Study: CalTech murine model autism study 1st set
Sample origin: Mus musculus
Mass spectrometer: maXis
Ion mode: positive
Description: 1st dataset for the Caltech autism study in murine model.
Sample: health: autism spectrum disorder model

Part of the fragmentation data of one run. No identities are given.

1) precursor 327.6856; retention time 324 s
high (>20%): 184.070 / 327.684
mid (5-20%): 111.116 / 161.134 / 174.032 / 190.968 / 198.969 / 222.092 / 240.102 / 250.147 / 255.165 / 270.966 / 291.150 / 291.173 / 291.683 / 299.675 / 309.165 / 311.175

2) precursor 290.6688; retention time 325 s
high (>20%): 85.052 / 104.110 / 116.972 / 178.939 / 179.026 / 188.920 / 198.970 / 223.122 / 228.975 / 242.985 / 252.956 / 256.076 / 289.123

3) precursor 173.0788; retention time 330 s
high (>20%): 173.077
mid (5-20%): 120.998 / 142.004 / 150.005 / 167.955
low (<5%): 132.933 / 153.957

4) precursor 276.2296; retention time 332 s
high (>20%): 276.232
mid (5-20%): 93.066 / 122.062 / 123.113 / 157.032 / 177.166 / 184.139 / 213.856 / 219.200 / 222.021 / 224.982 / 249.039 / 274.218 / 274.270

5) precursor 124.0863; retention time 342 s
high (>20%): 100.032 / 124.083
mid (5-20%): 81.071 / 88.021 / 121.009
low (<5%): 121.150

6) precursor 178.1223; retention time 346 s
high (>20%): 100.992 / 119.045 / 131.003 / 137.024 / 139.030 / 149.015

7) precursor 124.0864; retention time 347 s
high (>20%): 124.088
mid (5-20%): 88.025

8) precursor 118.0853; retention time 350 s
high (>20%): 118.086
low (<5%): 107.023

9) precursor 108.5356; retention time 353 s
high (>20%): 86.007 / 87.006 / 90.905 / 95.011

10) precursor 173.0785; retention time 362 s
high (>20%): 173.078
mid (5-20%): 149.935 / 149.998 / 154.966 / 167.958
low (<5%): 143.994

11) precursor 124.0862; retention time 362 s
high (>20%): 124.087
mid (5-20%): 123.018 / 123.040 / 123.093 / 123.966 / 124.036

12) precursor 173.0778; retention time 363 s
high (>20%): 173.078
mid (5-20%): 83.024 / 130.059 / 131.930 / 149.937
low (<5%): 148.940 / 151.017

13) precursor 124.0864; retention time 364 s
high (>20%): 124.087
mid (5-20%): 113.967

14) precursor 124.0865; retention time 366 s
high (>20%): 124.084
mid (5-20%): 84.956 / 89.022 / 90.943 / 99.945 / 100.032 / 113.965 / 116.970
low (<5%): 84.043

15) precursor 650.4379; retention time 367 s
high (>20%): 184.073 / 650.442
mid (5-20%): 506.884
low (<5%): 152.812 / 164.117 / 199.166 / 209.021 / 249.091 / 258.105 / 338.167 / 391.906 / 392.893 / 436.063 / 440.802 / 441.275 / 510.554 / 576.724 / 647.405

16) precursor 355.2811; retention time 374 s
high (>20%): 331.301 / 355.279
mid (5-20%): 95.015 / 121.097 / 131.085 / 132.988 / 163.150 / 175.149 / 205.002 / 237.911 / 252.942 / 263.239 / 264.238 / 265.242 / 279.049 / 289.031 / 323.919 / 353.239

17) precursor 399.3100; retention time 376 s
high (>20%): 399.306
mid (5-20%): 127.148 / 132.894 / 161.094 / 196.916 / 199.081 / 220.934 / 239.119 / 251.060 / 273.222 / 281.837 / 303.959 / 325.212 / 345.916 / 374.947 / 379.318 / 389.119 / 397.291

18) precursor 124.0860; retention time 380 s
high (>20%): 124.087
mid (5-20%): 99.018

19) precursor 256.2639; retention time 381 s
high (>20%): 102.091 / 132.935 / 166.978 / 177.009 / 194.990 / 195.017 / 195.100 / 211.989 / 212.994 / 221.969 / 231.050 / 239.147

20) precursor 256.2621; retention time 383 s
high (>20%): 256.266
mid (5-20%): 116.108 / 133.035 / 149.013 / 194.989 / 196.028 / 214.990 / 216.872 / 245.073
low (<5%): 234.041

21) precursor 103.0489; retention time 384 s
high (>20%): 79.018 / 88.023 / 97.026
mid (5-20%): 74.977 / 100.032 / 103.048
low (<5%): 87.948 / 89.022

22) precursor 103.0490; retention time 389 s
high (>20%): 79.016 / 88.023 / 97.027
mid (5-20%): 100.034 / 103.050

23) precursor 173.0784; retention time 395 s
high (>20%): 173.079
mid (5-20%): 85.063 / 115.956 / 131.930 / 144.039 / 149.913 / 149.944 / 150.945 / 160.990 / 167.021

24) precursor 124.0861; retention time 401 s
high (>20%): 124.086
low (<5%): 84.957

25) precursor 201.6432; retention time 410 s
high (>20%): 124.046 / 169.829 / 170.117 / 184.065 / 188.056 / 188.134 / 190.123 / 199.145
mid (5-20%): 181.012

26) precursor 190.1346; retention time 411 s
high (>20%): 79.054 / 100.993 / 131.086 / 167.971 / 180.178 / 182.023 / 186.036 / 187.114 / 188.135

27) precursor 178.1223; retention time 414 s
high (>20%): 178.125
mid (5-20%): 102.969 / 117.946 / 131.003

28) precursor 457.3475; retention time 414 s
high (>20%): 457.350
mid (5-20%): 159.017 / 212.991 / 338.241 / 367.200 / 374.240 / 414.173
low (<5%): 111.081 / 140.999 / 155.051 / 196.982 / 249.098 / 352.072 / 379.246 / 384.062 / 390.202 / 419.087 / 455.334

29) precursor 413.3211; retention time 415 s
high (>20%): 413.325
mid (5-20%): 158.997 / 166.056 / 182.923 / 185.127 / 224.941 / 287.950 / 294.875 / 319.190 / 337.104 / 338.239 / 341.227 / 343.197 / 350.883 / 354.069 / 366.800 / 367.198 / 374.183

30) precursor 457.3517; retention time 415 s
high (>20%): 457.349
mid (5-20%): 164.911 / 194.989 / 213.112 / 261.134 / 267.911 / 299.823 / 337.204 / 338.240 / 356.243 / 367.191 / 385.173 / 386.012 / 411.254 / 411.912 / 455.304
low (<5%): 252.820 / 372.171

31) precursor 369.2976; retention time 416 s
high (>20%): 367.195 / 369.296
mid (5-20%): 190.958 / 195.119 / 200.972 / 208.861 / 230.071 / 241.890 / 293.129 / 306.066 / 309.958 / 311.978 / 323.128 / 330.401 / 347.253 / 354.232 / 367.236
low (<5%): 326.732

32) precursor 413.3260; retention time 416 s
high (>20%): 413.324
mid (5-20%): 144.976 / 178.945 / 243.019 / 337.204 / 343.189 / 372.894 / 380.284
low (<5%): 257.188 / 298.833 / 298.991 / 319.179 / 325.936 / 354.846 / 360.179 / 370.206 / 372.148 / 406.271

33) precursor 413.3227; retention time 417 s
high (>20%): 413.322
mid (5-20%): 155.043 / 178.023 / 198.016 / 215.186 / 218.919 / 238.953 / 249.036 / 272.855 / 337.199 / 343.181 / 344.190 / 367.198 / 371.160 / 380.272 / 392.855 / 403.289 / 411.259

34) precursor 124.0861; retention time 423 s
high (>20%): 124.085
mid (5-20%): 79.019

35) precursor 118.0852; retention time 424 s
high (>20%): 118.086
mid (5-20%): 116.972
low (<5%): 118.062

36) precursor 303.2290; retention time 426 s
high (>20%): 303.232
mid (5-20%): 123.111 / 176.974 / 301.177
low (<5%): 174.045 / 179.106 / 198.864 / 214.088 / 238.894 / 244.059 / 246.098 / 246.970 / 253.877 / 261.032 / 267.219 / 290.055 / 290.910 / 301.281

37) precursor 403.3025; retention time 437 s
high (>20%): 171.137 / 172.137
mid (5-20%): 99.118 / 125.035 / 196.986 / 200.985 / 256.995 / 311.918 / 319.191 / 337.182 / 337.210 / 337.243 / 338.204 / 340.680 / 380.819 / 394.820 / 401.284 / 403.308

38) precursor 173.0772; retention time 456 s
high (>20%): 173.079
mid (5-20%): 130.059 / 141.038 / 149.935 / 153.960 / 166.956 / 167.948

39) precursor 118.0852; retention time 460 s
high (>20%): 118.085
mid (5-20%): 115.527

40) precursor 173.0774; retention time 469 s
high (>20%): 173.077
mid (5-20%): 103.959 / 136.292

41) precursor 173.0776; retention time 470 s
high (>20%): 173.076
mid (5-20%): 84.053 / 130.061 / 131.079 / 149.941 / 150.021 / 150.930 / 155.973

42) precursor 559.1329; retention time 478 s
high (>20%): 559.130
mid (5-20%): 82.945 / 226.041 / 233.172 / 248.171 / 358.078 / 371.225 / 372.229 / 374.096 / 411.989 / 422.777 / 472.651 / 478.311 / 478.980
low (<5%): 227.038 / 253.030 / 298.982 / 436.195

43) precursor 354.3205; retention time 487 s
high (>20%): 131.088 / 331.303 / 354.318
mid (5-20%): 99.060 / 117.080 / 118.064 / 141.106 / 196.058 / 203.034 / 203.063 / 226.945 / 247.067 / 251.284 / 270.810 / 294.102 / 313.289 / 332.312 / 350.338

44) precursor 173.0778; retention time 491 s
high (>20%): 173.076
mid (5-20%): 81.069 / 113.941 / 114.894 / 149.941 / 167.974
low (<5%): 130.062 / 140.948 / 154.963 / 156.978

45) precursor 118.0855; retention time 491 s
high (>20%): 118.086
mid (5-20%): 76.933

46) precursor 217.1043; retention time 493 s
high (>20%): 217.105
mid (5-20%): 110.912 / 123.043 / 150.077 / 169.892
low (<5%): 98.985 / 184.986

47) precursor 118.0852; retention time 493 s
high (>20%): 118.084
mid (5-20%): 76.932 / 85.981 / 104.938 / 107.023
low (<5%): 94.940

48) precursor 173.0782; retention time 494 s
high (>20%): 173.077
mid (5-20%): 114.943 / 126.942 / 130.058 / 154.966 / 155.977 / 164.086
low (<5%): 131.930

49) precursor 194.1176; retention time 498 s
high (>20%): 194.119
mid (5-20%): 134.064 / 135.049 / 136.089 / 172.044 / 176.972 / 181.989

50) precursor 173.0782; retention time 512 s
high (>20%): 173.077
mid (5-20%): 130.064 / 133.927 / 140.031 / 155.974
low (<5%): 144.098 / 153.933

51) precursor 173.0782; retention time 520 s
high (>20%): 173.078
mid (5-20%): 128.987

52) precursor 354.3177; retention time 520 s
high (>20%): 241.914 / 331.305 / 354.321
mid (5-20%): 75.024 / 95.016 / 117.073 / 124.037 / 131.078 / 145.104 / 187.148 / 218.868 / 230.134 / 295.269 / 303.271 / 313.290 / 332.312 / 333.298 / 349.307

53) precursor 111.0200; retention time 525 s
high (>20%): 96.013 / 97.008 / 106.015
mid (5-20%): 79.000 / 88.004 / 89.002 / 93.047 / 99.008 / 100.012 / 102.938 / 109.014 / 111.017

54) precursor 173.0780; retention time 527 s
high (>20%): 173.078
mid (5-20%): 112.954 / 114.947 / 131.031 / 143.975 / 149.944 / 153.941

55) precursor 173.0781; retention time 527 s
high (>20%): 130.061 / 173.077
mid (5-20%): 131.929 / 131.947 / 145.028

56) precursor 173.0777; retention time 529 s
high (>20%): 173.079
mid (5-20%): 114.093 / 122.029 / 130.030 / 130.059 / 151.942 / 155.979

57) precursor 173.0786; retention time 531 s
high (>20%): 173.078
mid (5-20%): 155.974 / 157.935 / 161.055
low (<5%): 141.950

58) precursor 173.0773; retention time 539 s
high (>20%): 173.078
mid (5-20%): 84.959 / 128.109 / 130.065 / 151.937
low (<5%): 154.925

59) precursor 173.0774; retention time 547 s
high (>20%): 173.078
mid (5-20%): 110.976 / 130.060
low (<5%): 153.961

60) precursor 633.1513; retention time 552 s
high (>20%): 633.153
mid (5-20%): 300.092 / 310.839 / 335.843 / 372.094 / 373.101 / 468.246
low (<5%): 140.053 / 299.063 / 301.067 / 305.078 / 357.051 / 371.109 / 374.100 / 430.922 / 522.140 / 576.584 / 611.057
